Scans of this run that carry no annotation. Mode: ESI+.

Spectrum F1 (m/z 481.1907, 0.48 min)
ion 481.189: 100
ion 421.170: 11
ion 301.136: 4
ion 164.929: 7
ion 140.071: 5

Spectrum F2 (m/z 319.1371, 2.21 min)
ion 319.137: 100
ion 261.130: 27

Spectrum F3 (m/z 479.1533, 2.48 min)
ion 479.156: 100
ion 110.071: 2
ion 84.046: 2

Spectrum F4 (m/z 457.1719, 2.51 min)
ion 457.173: 100
ion 413.145: 8
ion 395.129: 5
ion 369.119: 10
ion 351.111: 8
ion 350.185: 5
ion 349.183: 56
ion 326.102: 5
ion 325.093: 11
ion 307.082: 19
ion 305.160: 11
ion 287.146: 5
ion 261.130: 9
ion 217.106: 4
ion 186.127: 4
ion 173.079: 9
ion 129.103: 6
ion 84.082: 4

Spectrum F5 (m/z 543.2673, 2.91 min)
ion 522.273: 4
ion 511.201: 5
ion 510.195: 12
ion 482.200: 6
ion 440.160: 5
ion 439.157: 27
ion 393.223: 4
ion 337.206: 4
ion 336.203: 21
ion 324.130: 6
ion 306.121: 5
ion 302.097: 4
ion 296.134: 4
ion 280.137: 17
ion 279.135: 100
ion 237.136: 5
ion 195.088: 16
ion 182.083: 4
ion 136.075: 4
ion 110.073: 30
ion 72.083: 4
ion 70.067: 19

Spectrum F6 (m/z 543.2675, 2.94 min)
ion 510.198: 17
ion 439.157: 22
ion 403.098: 22
ion 393.231: 8
ion 336.201: 17
ion 324.132: 6
ion 322.148: 5
ion 280.138: 21
ion 279.135: 100
ion 237.136: 7
ion 226.121: 7
ion 223.086: 6
ion 195.090: 11
ion 187.069: 6
ion 173.131: 5
ion 171.153: 6
ion 143.121: 5
ion 136.081: 10
ion 129.104: 13
ion 110.073: 49
ion 72.079: 5
ion 70.067: 18

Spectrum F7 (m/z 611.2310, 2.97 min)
ion 611.232: 100
ion 608.302: 1
ion 592.254: 1
ion 592.231: 1
ion 591.254: 5
ion 590.258: 1
ion 309.081: 1
ion 216.098: 1
ion 173.128: 1
ion 116.070: 1
ion 110.075: 1
ion 102.057: 1
ion 86.099: 1

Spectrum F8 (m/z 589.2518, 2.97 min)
ion 589.251: 100
ion 586.048: 3
ion 558.011: 4
ion 501.195: 3
ion 482.267: 8
ion 481.262: 24
ion 439.159: 4
ion 437.250: 3
ion 369.124: 5
ion 325.092: 5
ion 307.081: 10
ion 306.159: 2
ion 305.158: 3
ion 247.117: 2
ion 226.115: 2
ion 216.100: 3
ion 200.141: 2
ion 136.078: 4
ion 129.101: 4
ion 120.083: 2
ion 86.097: 3
ion 84.083: 5

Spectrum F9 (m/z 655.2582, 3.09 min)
ion 655.259: 100
ion 636.271: 2
ion 635.272: 9
ion 622.038: 2
ion 569.315: 1
ion 229.117: 2
ion 120.083: 1

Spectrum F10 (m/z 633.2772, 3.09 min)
ion 633.278: 100
ion 605.265: 5
ion 551.270: 5
ion 526.294: 5
ion 525.287: 19
ion 501.196: 5
ion 413.135: 5
ion 351.107: 9
ion 316.132: 5
ion 307.082: 11
ion 305.156: 7
ion 200.142: 5
ion 189.089: 5
ion 136.078: 12
ion 120.083: 5
ion 88.041: 5
ion 86.098: 5

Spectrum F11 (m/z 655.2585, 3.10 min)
ion 655.259: 100
ion 653.223: 3
ion 635.275: 11
ion 622.019: 5
ion 277.118: 3
ion 185.095: 3
ion 157.132: 4
ion 136.076: 6
ion 129.103: 7
ion 86.098: 7

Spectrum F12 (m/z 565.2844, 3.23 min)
ion 565.283: 100
ion 228.169: 4
ion 207.115: 4
ion 201.076: 5
ion 186.122: 5
ion 182.081: 5
ion 169.102: 4
ion 147.078: 5
ion 136.077: 7
ion 129.099: 11
ion 120.081: 10
ion 102.056: 5
ion 86.098: 9
ion 70.067: 4

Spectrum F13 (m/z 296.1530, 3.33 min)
ion 293.642: 100
ion 190.045: 86
ion 189.043: 100
ion 111.043: 82

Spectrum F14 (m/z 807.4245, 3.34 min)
ion 807.423: 63
ion 789.412: 13
ion 626.352: 34
ion 580.297: 17
ion 497.305: 16
ion 481.229: 22
ion 480.283: 17
ion 440.288: 28
ion 423.262: 23
ion 328.203: 14
ion 327.203: 100
ion 310.177: 38
ion 309.194: 44
ion 300.155: 23
ion 293.113: 24
ion 229.141: 15
ion 228.136: 69
ion 213.159: 16
ion 210.124: 24
ion 200.139: 42
ion 185.168: 14
ion 182.081: 13

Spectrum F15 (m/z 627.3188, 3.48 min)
ion 627.320: 100
ion 625.037: 13
ion 624.033: 76
ion 569.311: 10
ion 542.009: 5
ion 477.991: 9
ion 331.961: 4
ion 276.135: 4
ion 226.121: 6
ion 217.135: 4
ion 201.125: 5
ion 200.140: 6
ion 187.143: 4
ion 173.127: 5
ion 169.134: 4
ion 167.086: 4
ion 166.091: 4
ion 136.075: 16
ion 129.103: 11
ion 120.083: 14
ion 86.098: 8
ion 84.085: 4

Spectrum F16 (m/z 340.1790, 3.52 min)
ion 340.177: 100
ion 337.669: 36
ion 323.124: 20
ion 277.093: 27
ion 251.080: 23
ion 221.137: 18
ion 189.046: 33
ion 177.121: 25
ion 144.079: 24
ion 133.088: 77
ion 120.083: 24
ion 89.061: 47

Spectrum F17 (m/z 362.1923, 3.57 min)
ion 362.192: 100
ion 360.188: 4
ion 359.687: 11
ion 347.168: 6
ion 287.149: 5
ion 277.098: 3
ion 261.132: 5
ion 259.110: 2
ion 251.081: 3
ion 233.073: 4
ion 221.139: 3
ion 207.055: 4
ion 177.115: 17
ion 166.092: 3
ion 163.028: 3
ion 145.020: 3
ion 144.078: 4
ion 134.091: 3
ion 133.088: 39
ion 90.063: 3
ion 89.061: 48
ion 86.099: 3

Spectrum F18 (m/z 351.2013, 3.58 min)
ion 331.172: 7
ion 287.158: 5
ion 177.113: 26
ion 166.091: 5
ion 133.087: 59
ion 131.069: 9
ion 89.062: 100
ion 87.046: 7
ion 73.030: 7

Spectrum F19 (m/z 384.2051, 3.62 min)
ion 384.204: 100
ion 382.198: 2
ion 381.698: 4
ion 375.205: 1
ion 347.165: 1
ion 331.172: 3
ion 288.152: 1
ion 287.147: 2
ion 283.177: 1
ion 251.083: 1
ion 233.070: 1
ion 178.114: 1
ion 177.114: 11
ion 173.081: 1
ion 144.080: 2
ion 133.086: 15
ion 129.103: 1
ion 122.065: 1
ion 120.083: 1
ion 111.043: 1
ion 89.061: 19
ion 84.084: 2

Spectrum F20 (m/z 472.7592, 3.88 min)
ion 472.758: 100
ion 470.252: 2
ion 469.751: 5
ion 463.254: 1
ion 447.733: 1
ion 435.220: 3
ion 375.199: 1
ion 309.194: 1
ion 287.149: 3
ion 243.123: 1
ion 221.141: 3
ion 199.097: 1
ion 178.116: 2
ion 177.113: 15
ion 166.091: 5
ion 144.078: 9
ion 134.090: 2
ion 133.087: 20
ion 90.065: 1
ion 89.061: 16

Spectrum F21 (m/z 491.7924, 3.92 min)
ion 419.226: 3
ion 265.167: 4
ion 221.139: 13
ion 199.096: 3
ion 188.105: 4
ion 178.116: 7
ion 177.113: 51
ion 175.098: 3
ion 166.091: 13
ion 155.099: 4
ion 146.096: 4
ion 144.078: 28
ion 134.091: 6
ion 133.087: 100
ion 131.070: 4
ion 124.082: 10
ion 102.069: 10
ion 90.065: 3
ion 89.061: 80
ion 87.046: 8
ion 80.056: 7
ion 73.030: 5

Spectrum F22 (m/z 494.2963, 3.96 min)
ion 492.285: 2
ion 221.139: 4
ion 199.126: 3
ion 178.116: 6
ion 177.114: 30
ion 166.090: 3
ion 155.100: 4
ion 146.094: 7
ion 144.079: 3
ion 134.091: 5
ion 133.087: 100
ion 131.070: 6
ion 129.104: 3
ion 124.082: 20
ion 111.075: 6
ion 102.069: 33
ion 90.065: 6
ion 89.061: 88
ion 87.046: 11
ion 86.097: 4
ion 80.056: 10
ion 73.030: 16

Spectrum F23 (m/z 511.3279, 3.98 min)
ion 479.246: 3
ion 265.165: 4
ion 221.139: 16
ion 178.117: 4
ion 177.113: 41
ion 175.098: 5
ion 166.091: 10
ion 155.100: 5
ion 146.096: 3
ion 144.078: 23
ion 134.090: 6
ion 133.087: 100
ion 131.071: 5
ion 124.081: 11
ion 122.065: 3
ion 117.091: 3
ion 102.069: 10
ion 90.066: 3
ion 89.061: 64
ion 87.046: 6
ion 80.056: 7
ion 73.030: 3

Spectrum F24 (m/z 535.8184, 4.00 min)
ion 435.222: 4
ion 287.147: 4
ion 265.164: 3
ion 221.140: 15
ion 188.104: 6
ion 178.117: 5
ion 177.113: 58
ion 175.097: 4
ion 166.091: 16
ion 155.100: 6
ion 146.095: 6
ion 144.078: 28
ion 134.091: 10
ion 133.087: 100
ion 131.071: 6
ion 124.082: 11
ion 102.069: 12
ion 90.065: 3
ion 89.061: 81
ion 87.046: 5
ion 80.056: 5
ion 73.030: 4

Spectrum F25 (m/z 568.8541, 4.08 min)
ion 265.164: 4
ion 221.139: 11
ion 188.105: 3
ion 178.119: 3
ion 177.113: 44
ion 175.098: 5
ion 166.091: 6
ion 155.100: 8
ion 146.095: 7
ion 144.079: 10
ion 134.091: 6
ion 133.087: 100
ion 131.072: 7
ion 129.104: 3
ion 124.082: 14
ion 117.092: 4
ion 102.069: 15
ion 90.065: 3
ion 89.061: 67
ion 87.046: 8
ion 80.056: 6
ion 73.030: 4

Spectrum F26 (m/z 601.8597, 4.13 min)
ion 287.147: 3
ion 221.140: 15
ion 210.117: 3
ion 188.105: 9
ion 178.117: 4
ion 177.114: 55
ion 175.098: 3
ion 166.092: 18
ion 155.101: 6
ion 146.096: 6
ion 144.079: 29
ion 134.091: 7
ion 133.087: 100
ion 131.073: 6
ion 124.082: 10
ion 120.082: 3
ion 117.092: 3
ion 102.070: 8
ion 90.065: 4
ion 89.061: 65
ion 87.046: 8
ion 73.031: 3

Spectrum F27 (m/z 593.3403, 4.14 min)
ion 593.334: 27
ion 472.272: 3
ion 471.270: 24
ion 470.267: 100
ion 469.257: 13
ion 468.253: 14
ion 346.185: 8
ion 345.182: 50
ion 344.175: 67
ion 343.167: 32
ion 177.113: 3
ion 166.088: 3
ion 133.087: 7
ion 89.062: 5

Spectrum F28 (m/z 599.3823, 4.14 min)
ion 597.356: 33
ion 596.354: 100
ion 595.350: 3
ion 473.275: 3
ion 472.273: 22
ion 471.270: 100
ion 470.267: 31
ion 347.189: 6
ion 346.186: 40
ion 345.183: 31
ion 177.114: 4
ion 166.090: 6
ion 144.079: 2
ion 133.088: 8
ion 89.062: 4

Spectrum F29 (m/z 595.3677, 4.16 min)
ion 595.367: 65
ion 472.286: 5
ion 471.284: 31
ion 470.280: 100
ion 346.196: 14
ion 345.193: 59
ion 344.185: 5
ion 180.109: 3
ion 166.093: 5
ion 126.097: 3

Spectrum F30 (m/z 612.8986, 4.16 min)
ion 596.375: 15
ion 595.367: 32
ion 508.229: 19
ion 493.263: 13
ion 492.262: 94
ion 470.283: 23
ion 401.153: 16
ion 367.175: 23
ion 345.194: 17
ion 327.180: 28
ion 315.180: 32
ion 281.172: 13
ion 221.145: 14
ion 202.091: 66
ion 190.092: 31
ion 177.118: 43
ion 148.079: 16
ion 144.082: 11
ion 133.091: 100
ion 124.085: 12
ion 89.064: 58
ion 87.048: 12

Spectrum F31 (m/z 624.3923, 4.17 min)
ion 622.048: 100
ion 558.034: 4
ion 540.023: 12
ion 478.004: 5
ion 476.009: 2
ion 468.265: 2
ion 456.003: 2
ion 393.985: 2
ion 177.119: 5
ion 144.083: 2
ion 133.092: 9
ion 89.064: 5

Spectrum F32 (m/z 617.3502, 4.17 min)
ion 617.350: 100
ion 595.366: 6
ion 558.034: 8
ion 540.023: 23
ion 508.228: 5
ion 493.267: 21
ion 492.262: 70
ion 478.004: 7
ion 476.008: 5
ion 470.282: 9
ion 448.272: 8
ion 367.176: 18
ion 327.180: 23
ion 315.178: 29
ion 281.173: 10
ion 203.095: 6
ion 202.092: 42
ion 190.091: 23
ion 177.118: 11
ion 148.079: 14
ion 133.091: 18
ion 89.064: 12

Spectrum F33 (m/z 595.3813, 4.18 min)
ion 595.381: 66
ion 472.297: 5
ion 471.294: 31
ion 470.291: 100
ion 346.204: 14
ion 345.201: 63
ion 344.193: 3
ion 303.188: 2
ion 180.113: 3
ion 166.097: 6
ion 126.099: 3

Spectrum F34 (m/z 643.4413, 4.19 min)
ion 640.355: 5
ion 515.260: 7
ion 514.252: 4
ion 389.165: 4
ion 265.180: 6
ion 221.151: 23
ion 210.130: 5
ion 199.137: 6
ion 188.114: 10
ion 177.123: 56
ion 175.108: 5
ion 166.100: 20
ion 155.108: 9
ion 146.103: 6
ion 144.086: 26
ion 134.098: 6
ion 133.094: 100
ion 131.078: 5
ion 124.089: 12
ion 102.075: 9
ion 89.067: 57
ion 87.051: 8

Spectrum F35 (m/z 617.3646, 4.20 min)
ion 617.364: 100
ion 558.048: 27
ion 540.037: 70
ion 493.280: 24
ion 492.274: 56
ion 478.016: 22
ion 476.021: 12
ion 456.014: 13
ion 415.994: 11
ion 413.995: 9
ion 393.992: 13
ion 368.186: 6
ion 367.182: 20
ion 351.980: 6
ion 327.187: 22
ion 315.186: 26
ion 281.182: 7
ion 202.095: 40
ion 190.095: 25
ion 148.082: 11
ion 133.094: 8
ion 89.065: 6

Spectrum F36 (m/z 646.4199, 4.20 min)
ion 309.214: 5
ion 287.163: 6
ion 283.193: 5
ion 265.179: 6
ion 221.152: 16
ion 210.128: 5
ion 199.138: 5
ion 188.116: 10
ion 177.123: 65
ion 175.107: 9
ion 166.100: 15
ion 155.108: 13
ion 146.102: 5
ion 144.087: 28
ion 134.097: 8
ion 133.094: 100
ion 131.078: 5
ion 124.088: 18
ion 117.100: 5
ion 102.075: 9
ion 89.066: 66
ion 87.051: 10

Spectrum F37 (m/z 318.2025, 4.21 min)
ion 271.155: 5
ion 215.129: 2
ion 214.128: 31
ion 197.100: 13
ion 171.102: 22
ion 157.108: 12
ion 143.092: 6
ion 142.055: 4
ion 141.062: 7
ion 140.059: 100
ion 132.095: 2
ion 131.091: 20
ion 129.076: 14
ion 128.063: 3
ion 127.056: 47
ion 117.075: 15
ion 115.060: 2
ion 100.080: 10
ion 99.024: 5
ion 92.063: 2
ion 91.059: 29
ion 84.048: 2

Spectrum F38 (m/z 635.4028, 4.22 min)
ion 635.398: 5
ion 467.308: 3
ion 466.306: 27
ion 465.303: 91
ion 450.280: 5
ion 449.278: 29
ion 448.276: 100
ion 447.293: 6
ion 401.149: 3
ion 362.209: 6
ion 361.207: 16
ion 252.185: 4
ion 214.127: 17
ion 197.101: 7
ion 177.119: 5
ion 171.102: 4
ion 133.092: 7
ion 129.106: 3
ion 127.057: 6
ion 100.081: 4
ion 91.060: 2
ion 89.064: 6

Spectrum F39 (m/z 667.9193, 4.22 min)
ion 309.202: 4
ion 283.182: 5
ion 221.147: 18
ion 210.123: 4
ion 199.132: 4
ion 188.110: 20
ion 178.124: 5
ion 177.120: 70
ion 175.104: 6
ion 166.097: 18
ion 155.106: 13
ion 146.101: 6
ion 144.083: 29
ion 134.094: 5
ion 133.092: 100
ion 131.077: 6
ion 124.086: 17
ion 113.066: 3
ion 102.073: 14
ion 89.064: 50
ion 87.050: 7
ion 80.060: 3

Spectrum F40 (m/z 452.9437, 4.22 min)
ion 438.247: 10
ion 437.254: 9
ion 375.210: 12
ion 221.149: 17
ion 196.093: 9
ion 177.119: 58
ion 166.097: 32
ion 144.083: 28
ion 137.069: 12
ion 134.094: 15
ion 133.092: 100
ion 124.086: 14
ion 102.073: 11
ion 89.065: 74
ion 87.049: 9

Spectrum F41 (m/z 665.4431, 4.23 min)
ion 309.202: 6
ion 265.175: 6
ion 221.148: 13
ion 210.124: 6
ion 199.131: 4
ion 190.130: 4
ion 188.108: 11
ion 177.119: 59
ion 175.104: 10
ion 168.116: 6
ion 166.098: 16
ion 155.107: 16
ion 146.098: 8
ion 144.083: 28
ion 134.097: 4
ion 133.092: 100
ion 131.077: 6
ion 124.085: 11
ion 102.073: 7
ion 89.064: 55
ion 87.049: 9
ion 73.033: 5

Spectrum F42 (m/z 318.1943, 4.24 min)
ion 271.148: 6
ion 215.123: 4
ion 214.121: 28
ion 197.095: 11
ion 171.097: 24
ion 157.104: 14
ion 143.087: 6
ion 142.051: 4
ion 141.059: 8
ion 140.056: 100
ion 138.039: 3
ion 131.088: 23
ion 129.072: 19
ion 127.053: 49
ion 120.083: 4
ion 117.072: 16
ion 115.056: 3
ion 100.078: 15
ion 99.022: 7
ion 91.057: 32
ion 84.046: 3
ion 70.996: 5

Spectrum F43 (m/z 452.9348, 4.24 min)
ion 437.244: 18
ion 432.340: 18
ion 393.216: 16
ion 287.148: 9
ion 199.095: 10
ion 177.114: 85
ion 166.094: 11
ion 146.094: 11
ion 145.082: 11
ion 144.077: 16
ion 134.092: 10
ion 133.088: 100
ion 124.082: 42
ion 110.073: 9
ion 102.069: 19
ion 89.062: 68
ion 87.046: 21
ion 80.056: 14
ion 73.031: 13

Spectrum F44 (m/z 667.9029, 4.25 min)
ion 622.032: 6
ion 243.131: 9
ion 221.142: 11
ion 219.125: 5
ion 199.132: 7
ion 188.105: 9
ion 177.114: 50
ion 166.092: 18
ion 159.104: 6
ion 155.102: 16
ion 144.080: 20
ion 134.092: 5
ion 133.089: 100
ion 131.075: 9
ion 129.105: 10
ion 124.083: 11
ion 117.093: 5
ion 102.069: 21
ion 90.065: 5
ion 89.062: 88
ion 87.047: 19
ion 84.082: 6

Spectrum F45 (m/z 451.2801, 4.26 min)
ion 449.288: 6
ion 432.344: 12
ion 431.339: 48
ion 430.335: 100
ion 274.222: 2
ion 273.223: 4
ion 255.220: 3
ion 177.115: 8
ion 173.136: 2
ion 161.135: 3
ion 146.098: 6
ion 144.079: 4
ion 133.089: 11
ion 129.078: 2
ion 128.073: 14
ion 124.084: 5
ion 120.082: 2
ion 115.077: 2
ion 102.072: 4
ion 89.062: 12
ion 87.046: 4
ion 73.031: 4

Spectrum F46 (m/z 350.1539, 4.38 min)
ion 198.059: 28
ion 182.045: 5
ion 181.051: 12
ion 180.048: 100
ion 167.092: 4
ion 166.087: 94
ion 153.055: 5
ion 152.055: 36
ion 148.076: 7
ion 126.091: 12
ion 106.068: 5
ion 83.086: 5

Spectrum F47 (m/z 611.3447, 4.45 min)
ion 609.367: 15
ion 608.348: 2
ion 484.276: 8
ion 359.191: 4
ion 358.190: 3
ion 321.171: 3
ion 320.168: 24
ion 319.166: 100
ion 303.170: 7
ion 259.145: 5
ion 220.938: 4
ion 159.111: 2
ion 136.076: 2
ion 129.106: 4
ion 86.099: 4

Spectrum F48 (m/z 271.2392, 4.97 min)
ion 271.238: 100
ion 253.228: 7
ion 195.139: 14
ion 182.193: 11
ion 109.100: 7
ion 95.086: 5
ion 90.057: 14
ion 81.073: 7

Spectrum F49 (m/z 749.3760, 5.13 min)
ion 652.407: 10
ion 651.409: 32
ion 582.262: 7
ion 581.260: 30
ion 580.259: 100
ion 562.251: 6
ion 538.275: 5
ion 537.271: 25
ion 536.269: 77
ion 520.247: 15
ion 519.243: 57
ion 501.232: 6
ion 465.255: 12
ion 423.246: 5
ion 422.242: 12
ion 349.177: 6
ion 252.176: 7
ion 240.079: 6
ion 171.094: 14
ion 143.083: 5
ion 140.053: 6
ion 98.008: 10

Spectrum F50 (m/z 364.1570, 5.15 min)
ion 364.158: 67
ion 362.240: 6
ion 210.039: 7
ion 209.049: 29
ion 208.044: 100
ion 181.032: 4
ion 158.101: 4

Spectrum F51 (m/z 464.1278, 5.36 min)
ion 464.126: 54
ion 448.116: 18
ion 447.123: 9
ion 446.118: 57
ion 381.062: 3
ion 380.054: 20
ion 379.061: 15
ion 378.054: 57
ion 363.047: 4
ion 362.043: 32
ion 361.048: 23
ion 360.044: 100
ion 344.028: 3
ion 343.037: 4
ion 342.034: 9
ion 202.053: 2
ion 143.006: 4

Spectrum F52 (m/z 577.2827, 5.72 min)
ion 329.139: 2
ion 313.126: 7
ion 312.130: 12
ion 311.128: 100
ion 142.939: 22

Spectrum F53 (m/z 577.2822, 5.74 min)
ion 329.137: 4
ion 313.124: 5
ion 312.130: 17
ion 311.127: 100
ion 142.940: 23

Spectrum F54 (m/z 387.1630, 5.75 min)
ion 377.151: 2
ion 360.144: 2
ion 359.144: 11
ion 344.878: 2
ion 343.132: 5
ion 342.136: 4
ion 341.131: 30
ion 323.123: 12
ion 306.108: 2
ion 305.109: 17
ion 261.176: 4
ion 243.166: 4
ion 208.966: 3
ion 192.879: 3
ion 190.954: 13
ion 174.945: 3
ion 172.944: 48
ion 156.931: 6
ion 154.933: 70
ion 138.920: 6
ion 136.923: 100

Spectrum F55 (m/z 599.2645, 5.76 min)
ion 599.262: 5
ion 329.138: 2
ion 313.126: 11
ion 312.130: 16
ion 311.127: 100
ion 142.939: 20

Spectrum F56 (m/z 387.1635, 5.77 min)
ion 377.148: 2
ion 359.141: 10
ion 344.880: 2
ion 343.127: 3
ion 342.132: 4
ion 341.131: 39
ion 326.871: 3
ion 325.253: 2
ion 324.124: 4
ion 323.121: 18
ion 306.115: 3
ion 305.109: 22
ion 243.168: 3
ion 225.155: 3
ion 208.968: 3
ion 190.955: 22
ion 174.941: 4
ion 172.944: 53
ion 156.928: 6
ion 154.933: 81
ion 138.919: 5
ion 136.923: 100

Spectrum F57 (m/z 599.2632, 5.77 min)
ion 599.258: 7
ion 329.138: 4
ion 313.125: 11
ion 312.130: 16
ion 311.127: 100
ion 144.937: 4
ion 142.940: 17

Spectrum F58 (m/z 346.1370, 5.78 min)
ion 341.128: 7
ion 323.119: 6
ion 305.109: 3
ion 261.170: 3
ion 243.163: 6
ion 241.147: 2
ion 190.955: 10
ion 172.943: 32
ion 156.928: 2
ion 154.933: 66
ion 136.923: 100

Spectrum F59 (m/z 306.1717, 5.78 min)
ion 172.944: 26
ion 164.928: 5
ion 154.934: 44
ion 138.918: 7
ion 136.923: 100

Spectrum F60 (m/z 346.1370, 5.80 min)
ion 341.133: 10
ion 323.120: 10
ion 305.110: 6
ion 261.172: 2
ion 190.955: 24
ion 172.944: 34
ion 156.931: 4
ion 154.934: 52
ion 154.910: 3
ion 138.919: 5
ion 136.923: 100
ion 120.927: 3

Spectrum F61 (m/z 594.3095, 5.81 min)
ion 329.137: 3
ion 313.129: 3
ion 312.131: 11
ion 311.127: 100
ion 292.892: 2
ion 274.881: 3
ion 142.939: 15
ion 133.087: 2

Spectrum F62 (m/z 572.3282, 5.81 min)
ion 569.331: 4
ion 522.817: 2
ion 481.271: 3
ion 341.130: 3
ion 329.139: 5
ion 323.116: 3
ion 311.127: 100
ion 307.160: 3
ion 291.141: 3
ion 290.150: 15
ion 289.146: 59
ion 259.204: 7
ion 166.094: 3
ion 160.951: 3
ion 147.083: 3
ion 144.077: 2
ion 142.939: 21
ion 138.967: 3
ion 136.923: 2
ion 133.085: 4
ion 120.959: 39
ion 89.061: 5

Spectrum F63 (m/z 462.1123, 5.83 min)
ion 462.112: 59
ion 448.114: 5
ion 447.105: 11
ion 446.103: 38
ion 445.102: 26
ion 444.337: 6
ion 444.100: 100
ion 378.050: 6
ion 364.067: 8
ion 362.060: 35
ion 360.045: 18
ion 346.051: 20
ion 345.047: 8
ion 344.050: 62
ion 291.113: 5
ion 83.052: 6

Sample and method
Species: Homo sapiens
Instrument: maXis
Preparation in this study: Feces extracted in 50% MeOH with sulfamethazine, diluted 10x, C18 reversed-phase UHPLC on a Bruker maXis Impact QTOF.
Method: C18 RP-UHPLC, Bruker maXis Impact
Treatment: with buffer
Material: feces
Extract: 50% methanol
Clinical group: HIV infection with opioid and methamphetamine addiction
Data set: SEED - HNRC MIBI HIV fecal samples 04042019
